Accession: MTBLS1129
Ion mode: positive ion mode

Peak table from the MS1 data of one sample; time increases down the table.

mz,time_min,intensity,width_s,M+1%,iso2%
296.294,5.91,7.4e3,3,-,-
313.636,5.91,4.5e3,3,33,-
271.656,5.92,9.5e3,3,52,-
240.099,5.92,8.3e3,3,-,-
322.123,5.92,3.8e3,3,-,-
544.338,5.92,2.2e4,3,24,-
291.646,5.92,5.7e3,4,42,-
545.339,5.93,5.4e3,4,26,-
291.192,5.93,7.2e3,3,-,-
440.277,5.94,1.9e4,3,22,-
291.196,5.94,7.5e3,4,-,-
272.933,5.94,7.1e3,5,-,-
269.643,5.95,7.1e3,3,26,-
566.278,5.96,1.2e4,3,25,-
605.549,5.96,7.1e3,103,-,-
302.616,5.96,6.2e3,3,30,-
482.551,5.96,7.8e3,2,-,-
521.195,5.97,6.5e3,3,-,-
548.275,5.97,6.4e3,3,33,-
503.188,5.97,9.9e3,2,26,-
282.625,5.97,6.4e3,3,-,-
385.274,5.97,3.8e3,4,-,-
504.305,5.98,3.3e4,3,20,4
398.327,5.98,2.1e4,3,25,-
635.249,5.98,1.8e4,4,26,-
300.600,5.98,6.3e3,2,-,-
652.292,5.98,6.0e3,3,39,-
579.292,5.99,2.2e4,5,26,-
619.280,5.99,1.5e4,3,28,-
318.128,5.99,8.9e3,4,36,-
561.280,5.99,8.2e3,3,-,-
568.585,5.99,5.5e3,2,-,-
524.273,5.99,5.3e3,3,-,-
295.657,5.99,5.1e3,2,44,-
345.623,5.99,4.1e3,3,-,-
478.688,5.99,1.5e4,2,-,-
250.634,5.99,1.2e4,2,-,-
497.267,5.99,1.2e4,2,49,-
457.225,5.99,1.0e4,3,25,-
277.597,5.99,7.3e3,2,-,-
496.213,5.99,6.3e3,3,-,-
386.325,5.99,6.2e3,4,30,-
495.324,5.99,3.8e3,4,-,-
455.185,6.00,2.9e4,4,19,-
457.400,6.00,1.2e4,3,29,-
300.597,6.00,6.2e3,3,-,-
306.279,6.00,5.5e3,3,-,-
568.767,6.00,4.9e3,3,-,-
314.306,6.00,4.8e3,3,-,-
349.102,6.00,3.8e3,7,-,-
603.292,6.01,2.7e4,6,-,-
659.248,6.01,1.4e4,6,27,-
361.273,6.01,8.7e3,4,23,-
606.298,6.01,7.5e3,5,-,-
530.291,6.01,7.2e3,3,51,-
537.261,6.01,7.1e3,3,57,-
563.312,6.01,7.0e3,2,61,-
508.341,6.01,5.4e3,4,-,-
643.277,6.02,1.7e4,5,32,19
319.192,6.02,1.2e4,3,20,-
510.301,6.02,6.3e3,2,82,-
577.794,6.02,5.9e3,4,65,-
566.320,6.02,3.2e4,3,22,-
627.296,6.02,3.0e4,4,37,8
291.646,6.02,2.8e4,3,28,-
330.125,6.02,2.2e4,5,11,-
459.355,6.02,1.9e4,4,-,-
313.637,6.02,1.9e4,4,44,-
588.314,6.02,1.4e4,3,37,-
550.303,6.02,1.4e4,3,55,-
531.324,6.02,1.4e4,3,90,-
279.948,6.02,1.3e4,3,-,-
184.074,6.02,1.3e4,2,-,-
551.309,6.02,1.2e4,2,47,-
589.791,6.02,1.2e4,3,24,-
799.479,6.02,1.0e4,2,-,-
542.744,6.02,9.8e3,2,-,-
240.099,6.02,9.7e3,3,-,-
288.635,6.02,9.3e3,4,-,-
581.800,6.02,9.2e3,3,80,-
506.735,6.02,6.8e3,3,75,-
105.110,6.02,6.4e3,6,-,-
626.272,6.02,5.9e3,4,-,-
801.976,6.02,5.7e3,2,96,-
287.633,6.02,5.2e3,3,-,-
437.372,6.02,4.9e3,2,-,-
799.977,6.02,4.8e3,2,-,-
327.076,6.02,4.7e3,3,-,-
367.200,6.02,4.3e3,2,66,-
558.786,6.02,4.3e3,3,-,-
833.975,6.02,4.2e3,2,-,-
314.633,6.02,4.0e3,4,-,-
280.321,6.02,4.0e3,2,-,-
372.530,6.03,1.2e4,1,50,-
330.619,6.03,9.3e3,3,-,-
610.310,6.03,6.3e3,3,38,20
308.624,6.03,5.4e3,4,33,-
642.247,6.03,4.7e3,3,-,-
316.610,6.03,4.7e3,4,-,-
338.108,6.03,4.1e3,2,-,-
